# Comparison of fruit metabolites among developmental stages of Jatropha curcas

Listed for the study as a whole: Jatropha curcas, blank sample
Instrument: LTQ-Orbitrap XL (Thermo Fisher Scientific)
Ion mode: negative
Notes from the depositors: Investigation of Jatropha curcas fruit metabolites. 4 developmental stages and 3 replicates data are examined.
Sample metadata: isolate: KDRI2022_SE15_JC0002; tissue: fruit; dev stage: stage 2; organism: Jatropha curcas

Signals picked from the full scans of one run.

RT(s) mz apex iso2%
1356 1179.098 1.0e6 19
1356 1141.119 6.0e5 22
1356 623.160 5.5e5 -
1356 438.965 1.8e5 -
1356 393.176 1.4e5 -
1360 264.967 6.0e5 65
1360 133.014 2.6e5 -
1360 489.102 1.7e5 -
1361 162.953 9.9e5 -
1361 514.185 1.1e5 -
1363 477.102 7.7e5 -
1363 979.067 3.8e5 -
1363 395.191 2.3e5 -
1363 487.087 1.3e5 -
1363 639.074 1.2e5 -
1363 744.299 1.2e5 -
1365 489.030 2.6e5 -
1365 243.160 1.1e5 -
1367 441.081 8.1e5 -
1367 1015.124 5.7e5 -
1367 483.048 1.6e5 -
1367 498.053 1.5e5 -
1367 351.035 1.0e5 -
1368 740.108 5.4e5 9
1368 1365.597 4.9e5 34
1368 507.058 3.8e5 -
1368 491.082 2.7e5 -
1368 599.102 2.3e5 -
1368 299.048 1.6e5 -
1368 173.082 1.0e5 -
1370 705.298 2.7e5 -
1370 728.138 1.8e5 -
1370 347.004 1.4e5 -
1370 1017.130 1.3e5 -
1370 442.025 1.2e5 -
1372 583.107 4.5e5 -
1372 629.113 2.0e5 -
1372 571.144 1.8e5 -
1372 303.014 1.5e5 -
1372 415.006 1.3e5 -
